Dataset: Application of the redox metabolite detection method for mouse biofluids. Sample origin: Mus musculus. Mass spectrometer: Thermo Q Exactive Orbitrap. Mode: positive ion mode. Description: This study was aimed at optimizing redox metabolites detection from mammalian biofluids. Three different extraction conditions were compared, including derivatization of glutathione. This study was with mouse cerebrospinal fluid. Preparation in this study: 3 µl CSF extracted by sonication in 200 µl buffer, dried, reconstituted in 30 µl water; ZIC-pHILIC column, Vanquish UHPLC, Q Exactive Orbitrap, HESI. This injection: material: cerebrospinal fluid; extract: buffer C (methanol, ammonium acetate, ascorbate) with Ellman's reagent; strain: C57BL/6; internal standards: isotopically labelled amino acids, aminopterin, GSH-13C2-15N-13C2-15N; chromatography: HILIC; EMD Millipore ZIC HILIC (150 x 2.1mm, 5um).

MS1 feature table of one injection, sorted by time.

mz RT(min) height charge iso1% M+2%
600.518 10.72 2.2e4 - - -
124.041 10.72 2.2e4 - - -
332.005 10.72 1.8e4 - - -
252.159 10.72 1.8e4 - - -
197.154 10.76 3.1e4 - - -
154.050 10.76 2.4e4 - - -
190.034 10.76 2.1e4 - - -
100.024 10.76 2.1e4 - - -
394.352 10.76 1.9e4 - - -
358.980 10.76 1.8e4 - - -
118.068 10.76 1.8e4 - - -
233.113 10.80 1.2e5 - - -
372.951 10.80 8.7e4 - - -
566.027 10.80 5.4e4 - - -
206.067 10.80 3.0e4 - - -
442.929 10.80 2.3e4 - - -
414.951 10.80 2.2e4 - - -
573.490 10.80 2.1e4 - - -
109.101 10.80 1.9e4 - - -
367.098 10.83 6.9e4 - - -
602.956 10.83 6.2e4 - - -
436.932 10.83 3.6e4 - - -
464.911 10.83 2.8e4 - - -
290.949 10.83 2.8e4 - - -
296.097 10.83 2.8e4 - - -
294.006 10.83 2.5e4 - - -
340.087 10.83 2.4e4 - - -
208.045 10.83 2.4e4 - - -
203.052 10.83 2.1e4 - - -
139.018 10.87 1.1e5 - - -
334.076 10.87 7.0e4 - - -
626.030 10.87 4.3e4 - - -
196.982 10.87 2.7e4 - - -
240.096 10.87 2.4e4 - - -
164.136 10.87 1.9e4 - - -
231.011 10.90 1.3e5 - - -
268.966 10.90 6.6e4 - - -
476.979 10.90 5.7e4 - - -
356.058 10.90 4.8e4 - - -
291.082 10.90 3.0e4 - - -
312.167 10.90 2.9e4 - - -
144.102 10.90 2.9e4 - - -
454.997 10.90 2.9e4 - - -
197.153 10.90 2.6e4 - - -
390.083 10.90 2.5e4 - - -
293.097 10.90 2.5e4 - - -
184.181 10.90 2.5e4 - - -
574.955 10.90 2.4e4 - - -
246.985 10.90 2.2e4 - - -
128.034 10.90 2.1e4 - - -
365.082 10.94 1.3e5 - - -
349.087 10.94 8.7e4 - - -
162.998 10.94 5.4e4 - - -
387.064 10.94 5.1e4 - - -
411.061 10.94 2.9e4 - - -
198.027 10.94 2.6e4 - - -
366.934 10.94 2.3e4 - - -
123.080 10.94 2.3e4 - - -
142.086 10.94 1.9e4 - - -
313.066 10.98 1.4e5 - - -
274.974 10.98 1.2e5 - - -
504.979 10.98 5.6e4 - - -
122.096 10.98 3.2e4 - - -
309.984 10.98 3.0e4 - - -
116.053 10.98 3.0e4 - - -
599.997 10.98 2.8e4 - - -
240.033 10.98 2.7e4 - - -
490.123 10.98 2.7e4 - - -
482.404 10.98 2.5e4 - - -
101.060 10.98 2.5e4 - - -
321.092 10.98 2.4e4 - - -
356.966 10.98 2.3e4 - - -
118.068 10.98 2.1e4 - - -
350.957 10.98 1.9e4 - - -
168.138 10.98 1.8e4 - - -
118.086 10.98 1.8e4 - - -
314.146 10.98 1.8e4 - - -
395.999 11.01 1.0e5 1 18 -
105.110 11.01 9.2e4 - - -
331.077 11.01 6.4e4 - - -
90.091 11.01 4.6e4 - - -
216.018 11.01 4.5e4 - - -
83.060 11.01 3.3e4 - - -
173.165 11.01 2.7e4 - - -
115.075 11.01 2.7e4 - - -
408.272 11.01 2.4e4 - - -
188.129 11.01 2.1e4 - - -
185.117 11.01 2.0e4 - - -
154.050 11.01 2.0e4 - - -
240.142 11.01 1.9e4 - - -
448.349 11.01 1.9e4 - - -
303.082 11.01 1.8e4 - - -
415.211 11.05 2.6e4 - - -
417.981 11.05 2.6e4 - - -
445.119 11.05 2.4e4 - - -
280.162 11.05 2.2e4 - - -
128.034 11.05 2.1e4 - - -
139.018 11.09 1.1e5 - - -
417.039 11.09 2.3e4 - - -
537.038 11.12 4.6e4 - - -
168.123 11.12 3.4e4 - - -
488.357 11.12 3.1e4 - - -
131.086 11.12 2.8e4 - - -
759.220 11.12 2.5e4 - - -
198.001 11.12 2.4e4 - - -
193.122 11.12 2.4e4 - - -
244.190 11.12 2.3e4 - - -
239.932 11.12 1.9e4 - - -
190.050 11.16 3.5e4 - - -
150.027 11.16 2.9e4 - - -
401.103 11.16 2.8e4 - - -
180.159 11.16 2.5e4 - - -
394.933 11.16 2.0e4 - - -
84.044 11.16 1.9e4 - - -
137.071 11.16 1.8e4 - - -
394.352 11.16 1.8e4 - - -
153.127 11.20 3.1e4 - - -
464.144 11.20 2.9e4 - - -
268.190 11.20 2.7e4 - - -
247.056 11.20 2.6e4 - - -
102.091 11.20 2.5e4 - - -
332.999 11.20 2.5e4 - - -
100.024 11.20 2.4e4 - - -
122.060 11.20 2.4e4 - - -
305.268 11.20 2.0e4 - - -
166.064 11.20 2.0e4 - - -
225.196 11.20 1.9e4 - - -
406.059 11.23 1.2e5 - - -
414.005 11.23 5.3e4 - - -
327.078 11.23 5.2e4 - - -
305.097 11.23 3.6e4 - - -
253.179 11.23 2.9e4 - - -
150.128 11.23 2.2e4 - - -
332.005 11.23 2.2e4 - - -
111.117 11.23 2.1e4 - - -
521.380 11.23 1.9e4 - - -
252.159 11.23 1.9e4 - - -
278.268 11.23 1.8e4 - - -
205.154 11.27 4.7e4 - - -
82.014 11.27 4.4e4 - - -
384.077 11.27 2.6e4 - - -
124.041 11.27 2.4e4 - - -
448.349 11.27 2.1e4 - - -
237.169 11.27 2.1e4 - - -
217.107 11.27 1.9e4 - - -
405.299 11.27 1.9e4 - - -
297.058 11.27 1.9e4 - - -
217.950 11.31 3.4e4 - - -
96.957 11.31 2.8e4 - - -
482.404 11.31 2.6e4 - - -
157.122 11.31 2.4e4 - - -
427.094 11.31 2.4e4 - - -
283.018 11.31 2.3e4 - - -
251.046 11.31 2.1e4 - - -
317.149 11.31 1.9e4 - - -
239.128 11.31 1.9e4 - - -
180.044 11.31 1.8e4 - - -
260.196 11.34 4.7e4 - - -
183.102 11.34 2.9e4 - - -
186.149 11.34 2.7e4 - - -
116.053 11.34 2.6e4 - - -
236.113 11.34 2.4e4 - - -
186.912 11.34 2.1e4 - - -
186.944 11.34 1.8e4 - - -
139.018 11.38 1.1e5 - - -
136.950 11.38 3.7e4 - - -
409.183 11.38 2.5e4 - - -
109.101 11.38 2.5e4 - - -
188.129 11.38 2.4e4 - - -
127.112 11.38 2.1e4 - - -
195.138 11.38 1.9e4 - - -
283.957 11.42 5.5e4 - - -
363.923 11.42 4.4e4 - - -
318.967 11.42 3.5e4 - - -
380.241 11.42 3.5e4 - - -
229.235 11.42 2.9e4 - - -
302.989 11.42 2.9e4 - - -
162.929 11.42 2.6e4 - - -
122.006 11.42 2.5e4 - - -
175.112 11.42 2.5e4 - - -
280.162 11.42 2.5e4 - - -
252.123 11.42 2.4e4 - - -
261.120 11.42 2.4e4 - - -
193.122 11.42 1.9e4 - - -
243.965 11.45 1.2e5 - - -
164.067 11.45 1.1e5 - - -
265.111 11.45 5.8e4 - - -
144.927 11.45 3.9e4 - - -
202.921 11.45 3.6e4 - - -
221.003 11.45 2.8e4 - - -
321.092 11.45 2.8e4 - - -
155.118 11.45 2.8e4 - - -
664.461 11.45 2.6e4 - - -
444.331 11.45 2.5e4 - - -
122.071 11.45 2.5e4 - - -
215.164 11.45 2.4e4 - - -
185.092 11.45 2.2e4 - - -
166.097 11.45 2.1e4 - - -
118.050 11.45 2.1e4 - - -
137.984 11.45 2.0e4 - - -
468.389 11.45 1.9e4 - - -
557.245 11.45 1.8e4 - - -
141.051 11.49 6.8e4 - - -
98.984 11.49 3.7e4 - - -
121.040 11.49 2.7e4 - - -
169.133 11.49 2.6e4 - - -
125.038 11.49 2.6e4 - - -
156.987 11.49 2.3e4 - - -
332.999 11.49 2.3e4 - - -
169.086 11.49 2.3e4 - - -
141.066 11.49 2.1e4 - - -
148.025 11.49 2.0e4 - - -
304.299 11.49 2.0e4 - - -
96.957 11.49 2.0e4 - - -
493.350 11.49 1.9e4 - - -
150.128 11.49 1.8e4 - - -
160.120 11.53 3.4e4 - - -
435.300 11.53 3.0e4 - - -
190.924 11.53 2.7e4 - - -
383.092 11.53 2.2e4 - - -
612.180 11.53 2.1e4 - - -
405.074 11.53 2.0e4 - - -
164.136 11.53 2.0e4 - - -
196.941 11.53 2.0e4 - - -
217.007 11.56 5.9e4 - - -
156.138 11.56 3.7e4 - - -
438.378 11.56 3.7e4 - - -
390.951 11.56 3.4e4 - - -
203.183 11.56 3.1e4 - - -
197.154 11.56 2.5e4 - - -
240.096 11.56 2.4e4 - - -
178.123 11.56 2.4e4 - - -
686.199 11.56 2.2e4 - - -
244.190 11.56 2.1e4 - - -
172.922 11.56 2.1e4 - - -
167.154 11.56 2.0e4 - - -
760.217 11.56 2.0e4 - - -
190.034 11.56 1.9e4 - - -
111.117 11.56 1.9e4 - - -
134.966 11.60 5.0e4 - - -
111.055 11.60 2.9e4 - - -
380.902 11.60 2.7e4 - - -
633.990 11.60 2.6e4 - - -
102.091 11.60 2.6e4 - - -
225.071 11.60 2.2e4 - - -
276.907 11.60 2.1e4 - - -
195.025 11.63 1.0e5 - - -
211.002 11.63 7.3e4 - - -
232.984 11.63 5.6e4 - - -
281.953 11.63 5.3e4 - - -
268.925 11.63 3.9e4 - - -
191.958 11.63 3.4e4 - - -
352.903 11.63 3.2e4 - - -
236.051 11.63 3.2e4 - - -
358.920 11.63 2.7e4 - - -
273.957 11.63 2.6e4 - - -
226.097 11.63 2.6e4 - - -
374.885 11.63 2.5e4 - - -
461.902 11.63 2.4e4 - - -
163.112 11.63 2.3e4 - - -
150.931 11.63 2.2e4 - - -
229.013 11.63 2.2e4 - - -
394.352 11.63 1.8e4 - - -
211.019 11.67 3.3e4 - - -
252.029 11.67 3.3e4 - - -
237.196 11.67 3.2e4 - - -
313.001 11.67 3.2e4 - - -
445.119 11.67 2.8e4 - - -
327.252 11.67 2.2e4 - - -
154.086 11.67 2.2e4 - - -
155.118 11.67 2.2e4 - - -
573.490 11.67 2.2e4 - - -
268.190 11.67 2.1e4 - - -
248.919 11.67 1.9e4 - - -
512.415 11.67 1.9e4 - - -
535.264 11.67 1.9e4 - - -
231.950 11.67 1.8e4 - - -
196.105 11.67 1.8e4 - - -
291.019 11.71 1.1e5 - - -
366.066 11.71 8.6e4 - - -
175.144 11.71 6.0e4 - - -
388.048 11.71 4.6e4 - - -
221.149 11.71 4.4e4 - - -
276.155 11.71 4.0e4 - - -
125.038 11.71 3.4e4 - - -
304.161 11.71 3.3e4 - - -
220.182 11.71 2.5e4 - - -
415.211 11.71 2.3e4 - - -
127.112 11.71 2.2e4 - - -
217.107 11.71 2.1e4 - - -
187.133 11.71 2.1e4 - - -
229.045 11.74 8.6e4 - - -
606.975 11.74 5.6e4 - - -
276.897 11.74 2.5e4 - - -
273.947 11.74 2.1e4 - - -
236.113 11.74 1.9e4 - - -
310.086 11.78 5.7e4 - - -
98.984 11.78 4.7e4 - - -
240.142 11.78 3.1e4 - - -
408.272 11.78 2.3e4 - - -
641.148 11.82 6.7e4 - - -
126.055 11.82 4.9e4 - - -
184.949 11.82 2.9e4 - - -
613.158 11.82 2.9e4 - - -
214.180 11.82 2.3e4 - - -
122.060 11.82 2.2e4 - - -
154.050 11.82 2.2e4 - - -
139.018 11.85 1.0e5 - - -
260.001 11.85 7.0e4 - - -
347.071 11.85 5.7e4 - - -
138.055 11.85 3.0e4 - - -
251.046 11.85 2.5e4 - - -
211.169 11.85 2.5e4 - - -
185.092 11.85 2.4e4 - - -
189.148 11.85 2.0e4 - - -
111.117 11.85 2.0e4 - - -
158.118 11.85 1.8e4 - - -
218.974 11.89 6.2e4 - - -
382.836 11.89 5.9e4 - - -
284.869 11.89 5.7e4 - - -
244.023 11.89 4.8e4 - - -
183.965 11.89 4.8e4 - - -
278.861 11.89 4.3e4 - - -
236.985 11.89 3.3e4 - - -
202.997 11.89 3.2e4 - - -
224.979 11.89 2.6e4 - - -
239.922 11.89 2.5e4 - - -
137.984 11.89 2.3e4 - - -
221.008 11.89 2.2e4 - - -
158.912 11.89 2.2e4 - - -
264.883 11.89 2.1e4 - - -
338.923 11.89 2.0e4 - - -
168.138 11.89 1.8e4 - - -
240.956 11.93 4.0e4 - - -
327.077 11.93 3.0e4 - - -
572.987 11.93 2.5e4 - - -
404.818 11.93 2.1e4 - - -
252.159 11.93 2.0e4 - - -
262.897 11.93 2.0e4 - - -
364.098 11.96 1.2e5 - - -
363.914 11.96 3.4e4 - - -
464.143 11.96 3.1e4 - - -
193.122 11.96 3.1e4 - - -
348.055 11.96 2.2e4 - - -
177.112 11.96 2.0e4 - - -
295.059 11.96 1.8e4 - - -
386.080 12.00 3.9e4 - - -
568.032 12.00 3.6e4 - - -
385.896 12.00 3.1e4 - - -
384.077 12.00 3.0e4 - - -
685.201 12.00 2.8e4 1 70 -
305.268 12.00 2.7e4 - - -
312.167 12.00 2.5e4 - - -
121.040 12.00 2.3e4 - - -
148.025 12.00 2.3e4 - - -
759.220 12.00 2.2e4 - - -
118.068 12.00 2.0e4 - - -
139.018 12.04 9.9e4 - - -
215.016 12.04 6.2e4 - - -
307.077 12.04 4.9e4 - - -
181.090 12.04 3.5e4 - - -
256.030 12.04 3.4e4 - - -
173.154 12.04 3.1e4 - - -
186.185 12.04 2.7e4 - - -
180.159 12.04 2.3e4 - - -
406.058 12.04 2.2e4 - - -
465.376 12.04 2.2e4 - - -
261.993 12.04 2.0e4 - - -
236.998 12.07 8.3e4 - - -
297.056 12.07 6.7e4 - - -
157.122 12.07 3.1e4 - - -
190.050 12.07 2.5e4 - - -
125.037 12.07 2.5e4 - - -
278.012 12.07 2.1e4 - - -
332.005 12.07 2.1e4 - - -
123.080 12.07 2.0e4 - - -
448.349 12.07 1.9e4 - - -
164.103 12.11 5.8e4 - - -
172.097 12.11 2.8e4 - - -
173.165 12.11 2.6e4 - - -
185.154 12.11 2.4e4 - - -
251.070 12.11 2.3e4 - - -
164.136 12.11 2.0e4 - - -
448.290 12.11 1.8e4 - - -
259.939 12.15 4.9e4 - - -
322.034 12.15 4.1e4 - - -
498.916 12.15 4.0e4 - - -
177.039 12.15 3.1e4 - - -
274.040 12.15 3.0e4 - - -
153.127 12.15 3.0e4 - - -
476.933 12.15 2.7e4 - - -
321.004 12.15 2.5e4 - - -
185.117 12.15 2.3e4 - - -
169.086 12.15 2.2e4 - - -
230.027 12.15 1.8e4 - - -
156.102 12.15 1.8e4 - - -
464.940 12.18 1.3e5 1 25 -
283.957 12.18 1.2e5 - - -
499.950 12.18 5.9e4 - - -
278.974 12.18 4.3e4 - - -
